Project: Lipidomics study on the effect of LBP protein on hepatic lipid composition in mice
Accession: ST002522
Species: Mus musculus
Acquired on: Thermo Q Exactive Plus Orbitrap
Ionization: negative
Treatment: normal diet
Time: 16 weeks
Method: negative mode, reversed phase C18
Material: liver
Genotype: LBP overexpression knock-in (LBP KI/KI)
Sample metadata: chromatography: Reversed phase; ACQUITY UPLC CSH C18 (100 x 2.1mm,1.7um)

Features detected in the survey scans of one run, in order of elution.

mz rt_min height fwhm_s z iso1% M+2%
299.9583 10.40 4.9e4 11 - - -
914.5462 10.42 3.5e5 8 1 59 23
847.5760 10.42 2.9e5 11 1 74 -
207.9037 10.42 2.4e5 7 - - -
239.9012 10.42 2.0e5 19 - - -
301.5381 10.42 1.9e5 6 - - -
1752.1488 10.42 1.8e5 6 1 87 52
215.0200 10.42 1.7e5 14 - - -
925.5934 10.42 1.7e5 11 - - -
1643.1925 10.42 1.1e5 6 - - -
1591.1597 10.42 8.5e4 10 - - -
215.9857 10.42 8.3e4 19 - - -
827.5603 10.42 7.1e4 14 - - -
269.1739 10.42 6.5e4 15 - - -
285.9065 10.42 6.0e4 14 - - -
724.5248 10.44 3.1e5 7 - - -
1028.5309 10.44 3.1e5 10 - - -
1012.5546 10.44 1.0e5 8 1 71 -
271.1897 10.44 8.6e4 19 - - -
1021.5139 10.44 7.7e4 7 - - -
993.5752 10.44 7.1e4 10 - - -
269.1375 10.44 6.7e4 14 - - -
774.5419 10.47 2.2e5 7 - - -
1502.1050 10.47 2.2e5 6 1 100 -
754.5341 10.47 2.1e5 6 - - -
889.5785 10.49 3.6e5 6 - - -
846.4786 10.49 1.9e5 4 - - -
219.0854 10.49 8.0e4 11 - - -
736.5260 10.51 3.1e5 5 - - -
1552.1221 10.51 3.0e5 10 1 80 -
980.4532 10.51 2.8e5 10 - - -
267.1948 10.51 7.5e4 14 - - -
309.1692 10.51 6.6e4 23 - - -
894.4468 10.53 2.7e5 7 - - -
1624.0423 10.53 2.3e5 7 - - -
916.4269 10.53 1.5e5 10 - - -
814.5555 10.53 1.3e5 21 - - -
257.1739 10.53 1.2e5 44 - - -
390.8677 10.53 1.1e5 29 - - -
327.2516 10.53 9.1e4 18 - - -
835.5731 10.53 8.8e4 5 - - -
281.1740 10.53 8.8e4 22 - - -
486.3482 10.53 8.4e4 21 - - -
243.1946 10.53 6.9e4 36 - - -
208.8819 10.53 6.2e4 7 - - -
363.8737 10.53 6.1e4 21 - - -
214.9503 10.53 6.0e4 112 - - -
257.2104 10.53 5.6e4 101 - - -
953.4694 10.56 3.5e5 8 1 74 -
1510.0739 10.56 1.4e5 6 1 124 -
208.6307 10.56 1.3e5 8 - - -
232.9297 10.56 1.2e5 10 - - -
257.1377 10.56 1.1e5 91 - - -
228.1587 10.56 9.5e4 12 - - -
229.1791 10.56 7.1e4 12 - - -
860.5372 10.58 4.0e5 7 1 48 -
851.5085 10.58 3.8e5 10 1 40 -
880.5174 10.58 3.0e5 10 1 59 -
864.6087 10.58 2.3e5 6 - - -
886.4824 10.58 1.8e5 10 1 57 -
981.4555 10.58 1.7e5 10 1 51 -
1048.4402 10.58 1.6e5 10 - - -
344.1330 10.58 1.1e5 17 - - -
887.5571 10.58 9.0e4 14 - - -
376.8887 10.58 7.4e4 15 - - -
915.5923 10.60 3.5e5 7 - - -
1038.4812 10.60 2.6e5 10 - - -
1032.4676 10.60 1.8e5 10 1 54 -
948.5034 10.60 1.8e5 10 1 62 -
918.4826 10.60 1.7e5 11 1 63 -
227.1270 10.60 1.5e5 84 - - -
1025.4496 10.60 1.4e5 8 - - -
893.4836 10.60 1.4e5 10 - - -
247.8079 10.60 1.1e5 12 - - -
215.0651 10.60 7.2e4 48 - - -
796.5815 10.63 8.8e4 11 - - -
764.5177 10.63 6.4e4 15 - - -
254.9150 10.63 6.2e4 6 - - -
948.5903 10.65 3.9e5 7 1 50 20
253.1428 10.65 5.2e4 22 - - -
387.1122 10.67 1.8e5 15 - - -
341.1066 10.67 1.1e5 14 - - -
493.2392 10.67 1.1e5 18 - - -
267.1419 10.67 9.1e4 15 - - -
208.0633 10.67 6.3e4 23 - - -
1468.8765 10.70 2.9e5 6 - - -
266.1496 10.70 2.4e5 14 - - -
846.5738 10.70 2.0e5 7 1 61 -
1060.5646 10.70 1.9e5 6 1 53 -
789.6106 10.70 1.4e5 7 - - -
214.1507 10.70 1.3e5 7 - - -
986.5613 10.70 1.2e5 6 - - -
214.9923 10.70 6.2e4 8 - - -
299.1844 10.70 4.8e4 92 - - -
269.1377 10.70 4.6e4 15 - - -
346.0157 10.70 4.4e4 11 - - -
878.5950 10.72 3.6e5 6 1 57 -
1523.3525 10.72 1.4e5 6 - - -
756.5494 10.72 1.2e5 5 - - -
1554.1409 10.72 1.0e5 6 1 103 -
